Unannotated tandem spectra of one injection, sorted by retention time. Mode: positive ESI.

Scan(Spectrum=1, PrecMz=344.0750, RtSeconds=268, moz=[271.2144, 231.1870, 273.1581, 272.2213, 245.2014, 257.0083, 251.0480, 287.1440, 160.1010, 261.0908, 326.2651, 302.1623, 264.0291, 318.0642, 274.0340, 302.0153, 328.1967, 259.0350], ab=[100, 49, 44, 37, 33, 31, 22, 22, 22, 20, 19, 19, 18, 16, 14, 14, 13, 13])

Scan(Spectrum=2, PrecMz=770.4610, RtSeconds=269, moz=[466.3143, 448.3033, 134.0615, 754.4005, 770.4651, 152.0715, 467.3217, 731.2051, 752.4530, 755.2488, 755.3722, 649.2210, 292.1989, 736.3932, 449.3174, 497.2062, 265.1651, 738.2126], ab=[100, 91, 46, 27, 25, 18, 17, 17, 14, 14, 12, 12, 12, 11, 11, 11, 10, 10])

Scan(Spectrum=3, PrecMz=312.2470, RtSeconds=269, moz=[294.2781, 299.1791, 275.0725, 200.1268, 272.0870, 276.2716, 299.0639, 295.2784, 281.1426, 230.0435, 293.1920, 295.1322, 271.0727, 165.0747, 272.0391, 273.0169, 270.0739, 294.0384], ab=[100, 54, 35, 33, 31, 27, 26, 26, 23, 22, 22, 21, 21, 20, 20, 19, 19, 18])

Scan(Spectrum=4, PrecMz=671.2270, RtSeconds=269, moz=[514.1502, 515.1519, 635.2004, 488.1687, 653.2104, 654.2081, 636.2076, 669.2925, 464.1669, 516.1537, 185.0995, 231.0667, 554.1464, 610.2054, 168.1371, 248.0913, 209.0469, 132.1051], ab=[100, 34, 29, 21, 19, 15, 12, 10, 9, 9, 7, 7, 7, 6, 6, 5, 5, 5])

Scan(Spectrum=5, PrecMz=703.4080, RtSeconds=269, moz=[703.4002, 377.2938, 251.1758, 670.3179, 412.2152, 377.2725, 143.0849, 514.1404, 686.2419, 617.1279, 588.1870, 684.2448, 313.2290, 308.1017, 367.1591, 598.1050, 447.0033, 661.2760], ab=[100, 19, 17, 15, 14, 12, 11, 11, 10, 8, 8, 8, 8, 8, 8, 7, 7, 7])

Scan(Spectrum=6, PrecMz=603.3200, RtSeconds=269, moz=[585.3154, 586.3198, 486.2120, 603.3153, 487.2126, 406.1688, 469.1868, 460.2345, 587.3093, 407.1494, 443.2029, 587.3379, 504.2182, 450.1945, 584.3083, 351.1533, 485.2299, 355.1772], ab=[100, 37, 33, 21, 12, 11, 11, 8, 8, 6, 6, 5, 5, 4, 4, 3, 3, 3])

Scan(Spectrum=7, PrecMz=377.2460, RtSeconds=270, moz=[292.2027, 337.2171, 251.1806, 243.0889, 330.0893, 209.1322, 294.1858, 335.2198, 197.1309, 360.0792, 213.0990, 338.1016, 183.1142, 293.1875, 335.9397, 359.1986, 358.2424, 318.1040], ab=[100, 82, 81, 75, 59, 54, 48, 47, 43, 38, 37, 36, 32, 32, 32, 31, 30, 30])

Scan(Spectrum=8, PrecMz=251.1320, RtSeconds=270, moz=[235.0208, 209.1344, 195.1172, 236.1484, 233.1255, 223.1499, 240.1254, 234.1153, 223.1095, 131.0887, 153.0675, 181.1065, 207.1132, 211.1413, 210.9883, 214.1244, 165.1798, 221.0646], ab=[100, 80, 62, 55, 53, 47, 40, 39, 35, 32, 31, 31, 29, 29, 28, 28, 27, 27])

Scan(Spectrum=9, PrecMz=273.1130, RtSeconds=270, moz=[241.1335, 213.1385, 242.1364, 199.1240, 214.1429, 173.1065, 243.1438, 273.1129, 200.1259], ab=[100, 27, 14, 5, 5, 4, 3, 2, 2])

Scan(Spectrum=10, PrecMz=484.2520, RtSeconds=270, moz=[465.2293, 467.2753, 442.1616, 466.2505, 329.2053, 209.1134, 467.3135, 374.1288, 331.2297, 468.3339, 189.0812, 325.0768, 402.1219, 469.2502, 327.1003, 439.1429, 281.1397, 376.2570], ab=[100, 78, 75, 59, 56, 55, 52, 47, 46, 43, 42, 40, 39, 38, 37, 36, 35, 34])

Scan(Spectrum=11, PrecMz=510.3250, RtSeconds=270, moz=[494.3474, 236.1496, 495.3495, 381.1099, 354.1198, 450.3351, 353.1108, 296.0867, 495.2834, 355.1249, 451.2664, 415.1841], ab=[100, 52, 25, 24, 22, 21, 19, 15, 9, 9, 9, 8])

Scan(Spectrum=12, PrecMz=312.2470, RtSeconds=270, moz=[266.1269, 255.1779, 271.0752, 267.1312, 244.0582, 270.0680, 244.1202, 275.0766, 231.9781, 271.0585, 272.0863, 197.1344, 297.1563, 294.2760, 298.1100, 207.1171, 205.1255, 293.1841], ab=[100, 58, 55, 50, 47, 44, 42, 40, 39, 37, 36, 36, 36, 35, 35, 33, 31, 31])

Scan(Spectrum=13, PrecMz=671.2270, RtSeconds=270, moz=[514.1486, 515.1530, 669.2912, 671.2232, 654.3809, 641.3325, 248.0922, 656.4141, 653.2114, 325.0624, 654.2272, 329.1232, 501.1137, 526.1450, 362.1419, 507.2949, 635.2221, 390.2000], ab=[100, 36, 22, 16, 12, 11, 11, 8, 8, 8, 7, 7, 6, 6, 6, 6, 6, 6])

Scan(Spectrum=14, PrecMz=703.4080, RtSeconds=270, moz=[412.2225, 671.2068, 396.2119, 686.2418, 672.2369, 382.2013, 671.2396, 229.1011, 506.6039, 685.2336, 585.2066, 672.1729, 211.1474, 447.2219, 123.0459, 685.3533, 647.2468, 646.2626], ab=[100, 38, 36, 33, 28, 27, 26, 25, 19, 18, 18, 18, 17, 17, 16, 16, 16, 16])

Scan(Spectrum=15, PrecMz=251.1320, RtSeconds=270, moz=[195.1160, 234.1148, 209.1304, 201.0483, 211.1459, 181.1036, 221.1249, 196.1207, 232.0996, 192.9702, 168.8563, 236.1576, 197.1245, 223.1532, 226.0912, 233.1287, 211.0755, 195.0733], ab=[100, 94, 64, 64, 55, 54, 50, 47, 38, 36, 36, 35, 34, 34, 30, 30, 29, 29])

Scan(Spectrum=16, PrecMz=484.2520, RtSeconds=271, moz=[465.2401, 445.2127, 453.2477, 442.1359, 441.1418, 443.1401, 444.1464, 444.2233, 442.1577, 440.2830, 467.2691, 455.2841, 358.1241, 398.1972, 443.2155, 467.3193, 452.1371, 329.1190], ab=[100, 55, 41, 40, 37, 35, 33, 32, 32, 31, 28, 27, 25, 25, 25, 24, 24, 23])

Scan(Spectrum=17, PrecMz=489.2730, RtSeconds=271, moz=[177.1024, 223.1446, 415.2589, 489.2704, 178.1066, 224.1478, 416.2621, 149.1060, 343.2363, 267.1645, 471.2683, 471.2995, 433.2671, 447.2185, 371.2733, 162.0810, 443.2522, 447.1941], ab=[100, 91, 36, 13, 12, 12, 8, 8, 7, 5, 4, 4, 4, 3, 3, 3, 2, 2])

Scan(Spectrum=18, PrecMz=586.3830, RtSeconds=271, moz=[247.1805, 292.1397, 86.0979, 109.0288, 545.2225, 189.1635, 248.0539, 429.3167, 430.3196, 187.0607, 134.0559, 548.2350, 191.1683, 465.1815, 433.0931, 544.3296, 310.2720, 329.0475], ab=[100, 84, 32, 28, 28, 27, 27, 26, 25, 25, 23, 23, 22, 21, 21, 20, 20, 19])

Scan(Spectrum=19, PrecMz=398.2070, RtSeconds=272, moz=[374.1608, 384.1368, 291.0527, 361.1652, 359.0908, 357.1435, 290.0589, 357.2122, 382.2014, 359.1656, 356.1166, 383.2304, 263.0529, 381.3240, 262.1422, 253.1960, 315.1718, 383.1830], ab=[100, 37, 20, 17, 16, 16, 15, 15, 15, 15, 15, 14, 14, 14, 14, 14, 14, 14])

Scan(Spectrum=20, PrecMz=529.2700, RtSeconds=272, moz=[512.3575, 236.1503, 491.1443, 231.1846, 511.3170, 496.3598, 511.1495, 483.2446, 510.3556, 347.0332, 488.1775, 512.3848, 511.2735, 513.3724, 513.2949, 494.3545, 513.1763, 512.3224], ab=[100, 84, 55, 42, 41, 40, 37, 36, 36, 36, 36, 34, 33, 32, 32, 31, 31, 29])

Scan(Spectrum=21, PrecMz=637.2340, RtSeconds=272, moz=[480.1651, 619.2290, 481.1700, 601.2178, 454.1863, 637.2266, 620.2314, 602.2231, 482.1690, 455.1895, 621.2296, 621.3592, 618.3361, 576.2338, 430.1787, 603.2187, 620.3410, 513.1688], ab=[100, 28, 27, 25, 16, 13, 12, 9, 7, 6, 6, 5, 4, 4, 3, 3, 3, 3])

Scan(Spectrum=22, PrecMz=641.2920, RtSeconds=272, moz=[641.2983, 526.3539, 611.3060, 602.1625, 349.1399, 527.3543, 372.1117, 501.0747, 624.2220, 526.3342, 625.3665, 422.1822, 396.1705, 433.1308, 611.2333, 556.2192, 429.0454, 625.2810], ab=[100, 24, 20, 10, 10, 9, 8, 8, 8, 8, 7, 7, 6, 6, 6, 6, 6, 6])

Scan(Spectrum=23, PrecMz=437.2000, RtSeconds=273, moz=[250.1079, 363.1895, 324.1437, 421.2711, 355.1660, 364.1970, 86.0961, 251.1123, 338.1383, 325.1544, 419.2510, 403.2714, 232.0918, 141.1018, 422.2794, 410.2414, 281.1532, 222.1081], ab=[100, 98, 91, 34, 25, 19, 15, 14, 13, 10, 10, 9, 9, 8, 8, 8, 8, 7])

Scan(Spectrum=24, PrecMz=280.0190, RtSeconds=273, moz=[201.0462, 262.2521, 250.2536], ab=[100, 52, 25])

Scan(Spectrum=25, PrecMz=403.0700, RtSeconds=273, moz=[344.2804, 326.2695, 280.2629, 298.2745, 327.2722, 371.0741, 345.2889, 345.2747, 299.2755, 346.2878, 251.0478, 287.0549, 281.2691, 308.2634, 343.0800, 387.2684, 363.1705, 372.0790], ab=[100, 67, 35, 32, 20, 17, 12, 9, 9, 8, 8, 8, 8, 8, 7, 7, 6, 5])

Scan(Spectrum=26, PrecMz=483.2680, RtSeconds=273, moz=[203.0519, 468.3446, 303.2131, 453.2504, 303.2325, 465.3302, 468.1765, 442.1600, 466.3319, 204.0579, 467.2744, 465.2822, 441.2343, 443.2429, 423.2849, 444.1435, 444.2185, 441.1399], ab=[100, 6, 6, 5, 5, 5, 5, 4, 4, 4, 4, 4, 3, 3, 3, 3, 3, 3])

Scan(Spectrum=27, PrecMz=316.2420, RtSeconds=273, moz=[280.2640, 298.2742, 281.2666, 299.2764, 262.2514, 250.2534, 268.2640, 60.0449, 95.0843, 263.2375, 109.1008, 282.2674, 251.2531, 81.0698, 119.0861, 133.1009, 300.2738], ab=[100, 94, 22, 16, 10, 8, 5, 4, 4, 4, 3, 3, 3, 2, 2, 2, 2])

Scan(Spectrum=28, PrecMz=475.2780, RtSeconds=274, moz=[294.2799, 295.2814, 276.2685, 456.3297, 457.3297, 86.0610, 457.2862, 438.3177, 439.2846, 259.2457, 277.2746, 278.2827, 363.1692, 133.1003, 296.2819, 264.2682, 281.1530, 189.0886], ab=[100, 28, 23, 19, 14, 9, 8, 7, 7, 6, 6, 5, 4, 4, 4, 3, 3, 3])

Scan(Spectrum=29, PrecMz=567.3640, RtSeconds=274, moz=[346.1331, 120.0795, 550.1763, 346.1129, 552.3030, 227.1038, 528.2265, 265.0945, 493.1939, 534.2686, 552.1735, 194.1169, 334.1552, 529.2094, 347.1336, 522.2412, 536.2163, 549.2946], ab=[100, 87, 82, 33, 33, 27, 27, 25, 21, 19, 19, 19, 18, 17, 17, 16, 16, 16])

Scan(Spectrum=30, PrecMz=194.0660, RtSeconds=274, moz=[113.9630, 138.0668, 72.9376, 179.0839, 165.0711, 181.0989, 167.0811, 167.0600, 154.9669, 155.0840, 169.0997, 139.0699, 110.0676, 140.0488, 166.0857, 115.9688, 113.9426, 153.0713], ab=[100, 90, 53, 31, 19, 17, 13, 12, 12, 11, 10, 9, 8, 8, 8, 7, 7, 7])

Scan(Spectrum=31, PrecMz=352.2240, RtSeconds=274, moz=[312.1203, 229.0467, 313.1254, 261.2216, 210.0509, 254.8640, 222.0986, 334.2411, 131.0857, 336.2486, 313.2211, 314.1275, 266.9960, 333.2163, 257.1185, 267.0766, 230.0519, 262.2244], ab=[100, 30, 19, 16, 8, 6, 5, 4, 4, 4, 4, 3, 3, 3, 3, 3, 3, 3])

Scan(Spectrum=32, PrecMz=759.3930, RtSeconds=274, moz=[699.3535, 700.3695, 304.2806, 597.3234, 134.0605, 701.3378, 120.0841], ab=[100, 20, 20, 17, 12, 11, 10])

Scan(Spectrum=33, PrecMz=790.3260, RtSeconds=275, moz=[333.1501, 406.1792, 332.1428, 376.1677, 407.1874, 334.1527, 330.1271, 377.1722, 569.2341, 629.2581, 733.2927, 790.3234, 408.1867, 466.1970, 631.2705, 540.1168, 467.2027, 388.1628], ab=[100, 77, 58, 56, 39, 36, 19, 14, 12, 10, 8, 8, 8, 7, 7, 7, 7, 6])

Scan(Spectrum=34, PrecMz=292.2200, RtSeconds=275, moz=[251.0481, 292.2203, 237.1135, 249.1614, 251.1832, 235.1441, 252.0546, 277.1575, 276.1481, 232.1126, 105.0705, 277.2041, 209.1297, 277.0884, 275.1715, 266.1719, 276.1914, 252.0339], ab=[100, 43, 42, 38, 34, 32, 31, 29, 28, 27, 27, 26, 25, 25, 23, 20, 20, 20])

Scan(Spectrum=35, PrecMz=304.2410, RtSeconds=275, moz=[263.1825, 268.2632, 286.2725, 222.0401, 251.0417, 289.1644, 222.0713, 261.1080, 275.1185, 289.1908, 227.1442, 287.1796, 261.1728, 197.1323, 288.1287, 292.1441], ab=[100, 100, 92, 86, 80, 56, 50, 50, 49, 48, 47, 46, 45, 43, 42, 41])

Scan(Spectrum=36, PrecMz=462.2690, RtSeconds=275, moz=[275.1743, 120.0824, 349.2127, 443.3153, 425.3013, 303.1699, 444.3011, 283.1739, 152.0570, 276.1777, 176.0359, 417.1987, 443.2946, 417.1186, 426.3099, 388.2576, 304.0641, 275.1540], ab=[100, 100, 98, 69, 66, 61, 32, 28, 26, 22, 22, 21, 21, 20, 19, 19, 18, 17])

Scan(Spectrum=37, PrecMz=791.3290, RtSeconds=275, moz=[333.1556, 333.1418, 376.1696, 791.3179, 332.1414, 406.1783, 407.1881, 334.1494, 488.9521, 556.3709, 569.2368, 388.1684, 316.2910, 776.4412, 393.1654, 759.3948, 600.1827, 772.2893], ab=[100, 98, 71, 69, 69, 68, 48, 36, 28, 27, 23, 22, 22, 21, 21, 20, 20, 19])

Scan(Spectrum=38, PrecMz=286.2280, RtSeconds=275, moz=[239.0786, 133.1008, 267.1728, 267.0748, 221.1197, 248.1078, 197.0996, 246.0135, 268.9791, 249.1340, 274.1356, 198.0092, 243.0653, 239.1768, 268.0869, 240.0917], ab=[100, 74, 72, 69, 63, 55, 39, 38, 37, 34, 33, 32, 30, 30, 30, 28])

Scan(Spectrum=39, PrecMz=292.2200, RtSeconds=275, moz=[251.0480, 157.1039, 276.1471, 276.0846, 221.1311, 277.1905, 236.0955, 250.0501, 235.1511, 237.1647, 211.1110, 273.1841, 232.1294, 209.1359, 208.0596, 275.1819, 264.1866, 252.0704], ab=[100, 36, 27, 21, 21, 19, 18, 18, 18, 17, 16, 16, 16, 16, 15, 15, 13, 13])

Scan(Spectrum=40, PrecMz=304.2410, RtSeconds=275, moz=[251.0488, 267.0615, 249.1615, 233.1301, 287.1807, 197.0106, 247.1513, 285.1746, 145.1013, 288.1140, 250.1725, 264.0478, 276.0887, 203.0095], ab=[100, 67, 59, 59, 58, 55, 54, 53, 50, 49, 48, 44, 42, 41])

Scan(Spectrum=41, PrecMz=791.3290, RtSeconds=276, moz=[553.1150, 333.1569, 791.3203, 267.1548, 630.1808, 485.0909, 355.6630, 658.1038, 774.4930, 613.0566, 630.2943, 287.1402, 760.3098, 540.2486, 542.1833, 759.3353, 602.1859, 479.1592], ab=[100, 99, 89, 75, 74, 74, 69, 58, 53, 50, 50, 49, 48, 48, 46, 45, 45, 44])

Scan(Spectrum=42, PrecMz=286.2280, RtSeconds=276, moz=[267.1704, 133.1004, 270.1428, 225.0809, 195.0646, 269.1907, 163.1442, 259.1075, 180.0690, 271.1733, 259.1459, 269.1502, 257.0112, 213.0761, 271.1275, 163.1006, 257.1329, 273.1578], ab=[100, 79, 66, 62, 61, 59, 58, 52, 49, 47, 46, 46, 45, 44, 43, 42, 40, 40])

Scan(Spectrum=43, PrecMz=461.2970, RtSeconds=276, moz=[425.3058, 443.3151, 283.1707, 444.3214, 426.3109, 189.0915, 407.2932, 207.0986, 424.3000, 177.0896, 257.1205, 299.1641, 259.1359, 215.1050, 445.3202, 120.0817, 301.1785, 229.1198], ab=[100, 99, 45, 34, 32, 30, 17, 13, 13, 13, 10, 9, 9, 9, 9, 8, 8, 8])

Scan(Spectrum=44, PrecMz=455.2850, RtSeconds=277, moz=[438.2276, 410.2314, 455.2802, 439.2314, 428.2407, 411.2345, 250.1056, 412.2436, 253.1936, 439.2822, 429.2457, 437.2714, 377.2807, 420.2141, 440.2248, 395.2896, 421.2253, 249.0993], ab=[100, 67, 46, 33, 32, 17, 11, 9, 9, 9, 8, 7, 7, 5, 5, 5, 4, 4])

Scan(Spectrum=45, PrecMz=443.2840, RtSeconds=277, moz=[425.3043, 371.1019, 424.2954, 400.1644, 386.2903, 372.1067, 189.0921, 287.0802, 315.0735, 426.3066, 283.1662, 428.3048, 407.2994, 370.0953, 284.1633, 305.0900, 406.2819, 201.1235], ab=[100, 71, 55, 51, 47, 44, 42, 41, 40, 29, 26, 26, 19, 18, 17, 16, 14, 14])

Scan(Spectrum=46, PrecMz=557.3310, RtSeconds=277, moz=[253.1944, 334.1570, 337.1710, 498.3794, 335.1617, 339.1618, 279.1197, 337.1524, 499.3790, 136.0591, 279.1005, 268.1055, 426.1505, 254.1998, 480.3715, 541.2935, 336.1576, 200.1675], ab=[100, 98, 98, 89, 82, 61, 47, 47, 46, 42, 35, 35, 32, 31, 30, 28, 27, 26])

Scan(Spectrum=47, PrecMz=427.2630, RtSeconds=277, moz=[410.2302, 388.1734, 285.1874, 389.1753, 427.2576, 411.2338, 411.2872, 250.1044, 302.1391, 387.1685, 249.0991, 387.2207, 412.2606, 310.0957, 267.1741, 253.1943, 386.1567, 411.2016], ab=[100, 29, 28, 28, 26, 20, 17, 16, 16, 16, 16, 14, 14, 12, 12, 12, 11, 11])

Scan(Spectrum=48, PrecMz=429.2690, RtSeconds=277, moz=[271.2042, 410.2352, 388.1676, 413.3011, 411.2319, 389.1854, 389.1615, 253.1927, 390.1841, 368.2763, 393.2767, 410.2124, 412.2886, 250.1081, 272.2152, 390.1086, 387.1469, 331.0909], ab=[100, 97, 72, 71, 58, 57, 47, 44, 41, 28, 25, 23, 19, 19, 18, 18, 17, 16])

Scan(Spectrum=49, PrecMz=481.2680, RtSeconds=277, moz=[481.2679, 462.3414, 444.3303, 463.3449, 206.0999, 342.3006, 448.3147, 324.2932, 426.3065, 385.3162, 445.3416, 441.3018, 464.2769, 463.2748, 255.1209, 440.1896, 465.3265, 442.2175], ab=[100, 86, 37, 31, 27, 14, 10, 10, 10, 10, 9, 9, 9, 9, 9, 8, 8, 8])

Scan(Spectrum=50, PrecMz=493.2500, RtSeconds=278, moz=[475.2624, 372.2351, 476.2655, 315.2340, 162.0220, 373.2382, 179.0485, 477.2633, 447.2689, 149.1332, 390.2446, 189.0327, 191.1071, 116.0172, 245.1536, 144.0120, 76.0213, 173.0958], ab=[100, 60, 33, 20, 18, 15, 11, 11, 10, 10, 9, 9, 8, 6, 6, 6, 6, 5])

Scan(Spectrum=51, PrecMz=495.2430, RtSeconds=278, moz=[476.2658, 373.2376, 477.2615, 316.2348, 478.3539, 162.0227, 372.2345, 374.2404, 478.2534, 179.0473, 391.2490, 448.2671, 189.0334, 149.1337, 338.1501, 236.1488, 315.2327, 271.0816], ab=[100, 52, 41, 16, 15, 14, 14, 14, 13, 11, 11, 11, 9, 9, 8, 7, 7, 7])

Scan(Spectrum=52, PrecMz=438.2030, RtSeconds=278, moz=[421.2742, 410.2302, 422.2730, 423.2976, 403.2611, 423.2783, 281.1523, 405.2712, 283.1701, 409.1418, 420.3078, 275.1382, 419.2591, 189.0940, 357.0669, 393.2796, 351.2002, 263.1420], ab=[100, 83, 54, 53, 48, 40, 38, 38, 35, 35, 32, 32, 30, 30, 29, 29, 27, 26])

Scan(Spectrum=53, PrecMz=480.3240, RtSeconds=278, moz=[462.3431, 444.3313, 206.1022, 463.3463, 426.3197, 342.2989, 445.3323, 324.2909, 464.3504, 427.3240, 396.3070, 282.2776, 318.3024, 325.2892, 343.2995, 265.2520, 446.3395, 448.3109], ab=[100, 49, 34, 23, 21, 17, 16, 9, 8, 6, 5, 4, 4, 4, 4, 4, 3, 3])

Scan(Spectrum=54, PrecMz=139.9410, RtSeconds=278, moz=[115.0548, 128.0637, 98.9632, 100.9560, 97.9646, 96.9628, 119.0507, 123.0486, 102.0483, 113.0328, 116.0531, 99.0107, 102.9495, 129.0728, 127.0532], ab=[100, 71, 53, 33, 11, 8, 7, 6, 6, 5, 4, 3, 3, 3, 2])

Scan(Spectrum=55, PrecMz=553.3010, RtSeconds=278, moz=[553.2958, 513.2214, 536.4798, 273.0786, 515.2302, 535.3235, 511.2994, 511.2528, 512.2214, 354.3052, 368.1206, 514.2298, 537.3060, 469.2277, 494.1769, 338.1324, 512.1984, 283.0952], ab=[100, 23, 15, 12, 11, 8, 8, 8, 8, 7, 7, 7, 6, 6, 6, 6, 6, 5])

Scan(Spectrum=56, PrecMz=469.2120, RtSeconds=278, moz=[310.1436, 338.1367, 311.1495, 450.3365, 451.3276, 408.2538, 276.1586, 164.1098, 261.1952, 339.1496, 352.1124, 453.2965, 453.2693, 451.2733, 452.3188, 451.2172, 437.2652, 422.3246], ab=[100, 28, 23, 12, 10, 7, 6, 5, 5, 4, 4, 4, 4, 3, 3, 3, 3, 3])

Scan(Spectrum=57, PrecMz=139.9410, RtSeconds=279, moz=[98.9613, 115.0544, 100.9583, 102.0136, 116.0585, 128.0625, 128.0544, 97.9620, 127.0517, 99.9721, 101.0307, 129.0659, 116.9725, 59.9281, 60.9854, 99.9532, 102.0198, 138.1065], ab=[100, 100, 19, 16, 14, 13, 13, 9, 9, 8, 8, 6, 5, 5, 5, 5, 4, 4])

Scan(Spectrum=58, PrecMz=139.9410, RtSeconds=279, moz=[115.0554, 98.9615, 127.0469, 100.9585, 98.0135, 102.0482, 129.0620, 116.9714, 128.0591, 99.9637, 102.0115, 99.0124, 60.9936, 118.9685, 98.9863, 97.9600, 128.0675, 116.0552], ab=[100, 91, 23, 18, 18, 17, 16, 14, 13, 12, 12, 9, 8, 8, 7, 7, 4, 4])

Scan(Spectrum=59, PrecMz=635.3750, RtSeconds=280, moz=[253.1944, 617.3629, 619.3369, 475.2674, 635.3808, 618.3721, 559.3207, 493.2685, 157.0996, 620.3523, 271.2069, 254.2027, 255.2094, 476.2708, 349.1610, 372.2314, 480.1627, 179.0537], ab=[100, 71, 52, 44, 32, 25, 23, 23, 22, 21, 15, 14, 13, 12, 10, 9, 9, 9])

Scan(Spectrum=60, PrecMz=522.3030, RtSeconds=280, moz=[352.2632, 396.2530, 353.2670, 397.2565, 486.3417, 398.2601, 504.3497, 481.2967, 408.3030, 480.2793], ab=[100, 68, 25, 19, 5, 3, 3, 3, 2, 2])

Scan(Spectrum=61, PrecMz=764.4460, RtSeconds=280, moz=[253.1951, 157.1002, 254.1963, 127.0386, 395.2964, 85.0278, 109.0282, 621.3447, 583.2554, 704.2837, 81.0326, 187.0625, 159.1147, 255.2114, 211.1500, 71.0489, 97.0307, 135.0408], ab=[100, 26, 24, 23, 15, 12, 12, 12, 12, 9, 9, 9, 8, 8, 8, 7, 7, 7])

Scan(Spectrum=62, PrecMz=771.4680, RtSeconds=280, moz=[134.0599, 152.0694, 135.0624, 280.2643, 601.3683, 602.3701, 620.3856, 638.4024, 619.3776, 116.0478, 451.3137, 153.0740], ab=[100, 30, 12, 11, 7, 4, 4, 4, 3, 2, 2, 2])

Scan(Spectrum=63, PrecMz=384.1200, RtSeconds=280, moz=[306.1235, 338.1485, 366.1453, 324.1348, 366.3015, 348.2900, 342.1681, 345.1983, 367.1428, 307.1330, 365.1424, 339.1404, 278.1273, 366.3168, 325.2110, 343.1939, 345.0571, 262.1491], ab=[100, 74, 72, 47, 33, 28, 18, 16, 15, 13, 12, 12, 11, 11, 11, 11, 11, 10])

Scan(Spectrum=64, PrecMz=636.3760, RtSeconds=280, moz=[619.3386, 636.3677, 253.1984, 617.3656, 620.3431, 493.2697, 619.2318, 618.3915, 372.2381, 595.2568, 475.2777, 254.1949, 493.0324, 480.1624, 475.2561, 315.2449, 520.1635, 95.0780], ab=[100, 96, 75, 70, 58, 41, 34, 33, 30, 28, 27, 26, 26, 25, 24, 23, 21, 21])

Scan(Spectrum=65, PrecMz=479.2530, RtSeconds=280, moz=[462.3371, 463.3407, 444.3284, 206.0968, 342.2973, 426.3276, 464.3355, 461.1294, 438.1906, 445.3173, 464.2894, 445.3378, 399.0335, 324.2853, 309.0800], ab=[100, 25, 12, 5, 5, 5, 4, 4, 3, 2, 2, 2, 2, 2, 2])

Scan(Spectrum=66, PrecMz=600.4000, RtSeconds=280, moz=[348.0698, 305.0529, 292.1365, 437.3287, 306.0583, 331.0671, 581.2943, 349.0746, 86.0968, 330.0664, 278.1606, 160.1358, 439.2639, 582.3036, 459.2205, 457.2805, 267.1768, 300.0530], ab=[100, 43, 43, 38, 31, 29, 27, 27, 25, 25, 25, 25, 24, 23, 23, 22, 22, 20])

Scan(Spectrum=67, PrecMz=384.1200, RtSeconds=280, moz=[366.1445, 338.1476, 306.1216, 348.2922, 345.2046, 308.2585, 343.1841, 324.1374, 280.2659, 366.3083, 368.2841, 346.1312, 346.0516, 366.2830, 251.1115, 309.1870, 270.1121, 367.1569], ab=[100, 70, 68, 65, 56, 47, 43, 42, 41, 41, 37, 35, 35, 34, 34, 34, 32, 31])

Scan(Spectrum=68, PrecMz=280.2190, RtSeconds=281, moz=[201.0471, 262.2529, 250.2529, 263.2534, 202.0480], ab=[100, 96, 64, 22, 19])

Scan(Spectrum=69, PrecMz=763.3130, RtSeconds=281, moz=[373.1666, 371.1663, 253.1945, 369.1713, 372.1797, 732.2278, 171.1158, 163.0732, 746.2813, 351.1703, 568.2054, 374.1688, 746.3804, 187.0634, 240.0690, 230.1238, 330.1838, 437.1870], ab=[100, 75, 72, 68, 36, 30, 26, 22, 22, 22, 21, 21, 20, 20, 20, 19, 19, 18])

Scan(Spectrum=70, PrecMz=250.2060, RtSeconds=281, moz=[212.0897, 201.0505, 224.1090, 157.1023, 207.1174, 167.0594, 236.0926, 209.1323, 222.0797, 193.0979, 234.1398, 213.0697, 183.1132, 234.1156, 192.9816, 209.0126, 182.1062, 170.9945], ab=[100, 79, 73, 69, 61, 61, 58, 49, 47, 46, 46, 35, 33, 32, 30, 29, 28, 27])

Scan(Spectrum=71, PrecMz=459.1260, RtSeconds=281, moz=[421.2223, 440.3314, 427.1269, 399.1351, 441.3191, 378.9937, 441.2936, 401.1113, 421.1656, 442.3106, 420.2149, 442.2276, 440.2874, 441.3376, 363.1749, 423.2843, 439.3203, 431.1529], ab=[100, 23, 12, 10, 10, 9, 9, 8, 7, 7, 6, 6, 6, 6, 6, 6, 5, 5])

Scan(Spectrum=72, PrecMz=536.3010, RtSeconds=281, moz=[439.2556, 421.2483, 517.3090, 440.2595, 497.2743, 497.3016, 192.1019, 498.2803, 503.1738, 356.2216, 407.2908, 422.2592, 495.2683, 422.2323, 437.2057, 495.3327, 184.0706, 396.2158], ab=[100, 73, 46, 41, 36, 34, 33, 28, 20, 20, 20, 19, 18, 16, 15, 15, 15, 14])

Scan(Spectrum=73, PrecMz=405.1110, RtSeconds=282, moz=[367.1709, 367.2020, 365.1762, 368.1744, 349.1629, 363.1667, 390.1202, 307.1052, 350.1610, 364.1765, 377.1392, 251.0424, 387.2694, 390.2946, 362.1232, 366.1750, 389.2464, 388.1133], ab=[100, 75, 69, 45, 38, 36, 28, 25, 24, 23, 23, 21, 19, 18, 17, 17, 16, 16])

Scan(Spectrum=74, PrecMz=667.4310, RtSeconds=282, moz=[353.1988, 535.3893, 354.2030, 536.3932, 517.3795, 371.1702, 223.0989, 355.2023, 518.3788, 624.4257], ab=[100, 41, 18, 14, 8, 3, 3, 3, 3, 2])

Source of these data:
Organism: Lecanicillium psalliotae
Instrument: Xevo TQ MS
Strain: H35
Medium: oats
Dataset: L psaliote H35 pure compared on three substrates
